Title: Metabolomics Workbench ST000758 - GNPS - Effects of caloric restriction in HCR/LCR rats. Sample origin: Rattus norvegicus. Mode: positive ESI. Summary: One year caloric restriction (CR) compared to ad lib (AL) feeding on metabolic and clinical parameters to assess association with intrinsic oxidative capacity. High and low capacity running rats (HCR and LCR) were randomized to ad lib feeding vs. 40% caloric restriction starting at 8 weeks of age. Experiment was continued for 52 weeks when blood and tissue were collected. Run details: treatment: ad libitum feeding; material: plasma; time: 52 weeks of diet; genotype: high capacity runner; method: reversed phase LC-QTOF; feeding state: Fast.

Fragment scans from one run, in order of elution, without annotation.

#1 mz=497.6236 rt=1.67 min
86.098 [8] 104.108 [33] 105.111 [15] 125.000 [15] 184.073 [100]
185.076 [57] 314.278 [16] 420.259 [7] 479.333 [90] 495.754 [10]

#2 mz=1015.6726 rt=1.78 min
104.109 [5] 496.341 [12] 519.332 [5] 522.357 [11] 544.337 [9]
710.394 [6] 710.413 [3] 711.408 [15] 776.004 [3] 1015.668 [100]

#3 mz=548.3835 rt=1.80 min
184.073 [100] 489.239 [17] 530.359 [7]

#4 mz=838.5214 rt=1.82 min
475.223 [3] 518.344 [2] 522.351 [3] 532.339 [14] 533.345 [24]
534.296 [61] 534.335 [22] 544.339 [8] 820.527 [3] 838.528 [100]

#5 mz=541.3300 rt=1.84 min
104.107 [7] 321.210 [2] 339.290 [3] 457.201 [5] 501.229 [2]
502.783 [2] 504.277 [3] 504.342 [16] 511.792 [6] 541.329 [100]

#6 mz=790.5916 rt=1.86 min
89.061 [1] 133.086 [2] 177.112 [2] 486.355 [5] 547.337 [1]
591.356 [13] 730.423 [1] 773.559 [1] 788.033 [1] 790.587 [100]

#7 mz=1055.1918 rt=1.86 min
104.107 [4] 522.362 [4] 544.331 [2] 544.351 [2] 560.315 [5]
864.547 [3] 903.062 [5] 1044.682 [3] 1044.707 [5] 1055.188 [100]

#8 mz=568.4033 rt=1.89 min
184.073 [19] 492.346 [5] 510.356 [100] 568.411 [12]

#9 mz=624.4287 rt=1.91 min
184.073 [62] 185.075 [5] 343.194 [86] 344.199 [100] 361.207 [5]
362.206 [5] 522.350 [5] 523.365 [10]

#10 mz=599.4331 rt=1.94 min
219.172 [3] 319.195 [100] 337.205 [24] 364.185 [4] 435.176 [3]
512.361 [4] 526.289 [4] 599.433 [91]

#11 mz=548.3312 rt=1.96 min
86.097 [4] 104.108 [27] 125.000 [5] 184.074 [100] 365.307 [4]
489.238 [16] 530.362 [48] 531.276 [7] 546.615 [6]

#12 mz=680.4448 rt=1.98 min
184.075 [13] 515.332 [12] 540.322 [19] 548.373 [6] 620.315 [11]
620.339 [5] 621.317 [3] 622.413 [6] 663.452 [5] 680.445 [100]

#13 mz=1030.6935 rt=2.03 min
510.357 [11] 524.366 [1] 532.329 [2] 776.010 [2] 1012.655 [1]
1019.706 [5] 1019.747 [1] 1020.733 [1] 1027.624 [1] 1030.691 [100]

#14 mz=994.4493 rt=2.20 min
377.091 [17] 433.152 [100] 489.216 [82] 506.246 [27] 546.349 [4]
865.302 [27] 921.357 [7] 921.396 [4] 977.429 [34] 994.455 [46]

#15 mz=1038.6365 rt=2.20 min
397.197 [5] 508.379 [100] 530.359 [4] 531.275 [27] 532.277 [50]
533.281 [41] 548.304 [7] 549.304 [24] 550.307 [23] 1038.651 [13]

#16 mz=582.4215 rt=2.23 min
184.074 [39] 506.358 [4] 524.372 [100] 582.428 [12]

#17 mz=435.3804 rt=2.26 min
59.063 [25] 240.105 [11] 241.105 [6] 282.163 [5] 323.230 [5]
324.232 [12] 377.192 [6] 379.096 [8] 393.172 [14] 435.377 [100]

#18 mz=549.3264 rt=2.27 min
119.086 [26] 120.089 [10] 133.065 [6] 263.128 [6] 264.131 [6]
397.199 [3] 398.205 [8] 412.182 [4] 532.279 [100]

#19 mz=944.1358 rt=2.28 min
104.106 [3] 487.270 [10] 546.351 [68] 562.322 [4] 562.331 [7]
690.203 [3] 805.026 [6] 816.017 [15] 926.524 [4] 944.139 [100]

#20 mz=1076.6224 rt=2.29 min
487.279 [8] 546.354 [100] 819.564 [16] 820.562 [24] 1076.620 [42]

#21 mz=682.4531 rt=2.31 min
104.108 [4] 459.223 [3] 506.298 [4] 554.334 [17] 562.317 [6]
622.339 [100] 682.457 [10]

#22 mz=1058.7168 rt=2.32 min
104.108 [1] 506.364 [1] 524.372 [7] 525.381 [1] 546.354 [2]
797.041 [1] 1047.733 [20] 1048.736 [2] 1055.310 [1] 1058.724 [100]

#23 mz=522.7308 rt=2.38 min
60.082 [4] 86.098 [4] 104.105 [4] 104.111 [13] 125.001 [6]
184.072 [100] 339.282 [7] 504.345 [34] 504.373 [13] 506.367 [15]

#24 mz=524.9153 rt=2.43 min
86.098 [7] 104.108 [27] 125.000 [11] 184.073 [100] 185.076 [7]
258.110 [4] 341.306 [9] 506.361 [46] 507.364 [13] 522.692 [4]

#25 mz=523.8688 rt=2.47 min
86.098 [5] 104.108 [26] 125.000 [6] 184.073 [100] 258.109 [4]
341.305 [9] 447.288 [4] 506.361 [53]

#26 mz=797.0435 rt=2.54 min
104.107 [6] 184.072 [5] 487.280 [11] 506.359 [8] 524.370 [60]
546.350 [43] 550.371 [5] 550.391 [11] 737.275 [11] 797.040 [100]

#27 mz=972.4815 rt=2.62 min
525.180 [3] 581.242 [19] 637.304 [100] 638.313 [8] 654.331 [38]
972.482 [19]

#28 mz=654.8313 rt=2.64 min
337.025 [11] 393.087 [11] 469.118 [8] 525.180 [28] 526.184 [5]
581.242 [75] 582.247 [21] 637.304 [100] 638.310 [57]

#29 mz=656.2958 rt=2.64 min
526.184 [6] 527.186 [9] 582.246 [15] 583.249 [35] 637.303 [3]
638.310 [9] 639.311 [100]

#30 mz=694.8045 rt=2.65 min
59.063 [10] 525.165 [6] 579.536 [10] 581.246 [37] 582.250 [6]
637.303 [100] 656.273 [20] 665.286 [12] 686.287 [41] 694.805 [79]
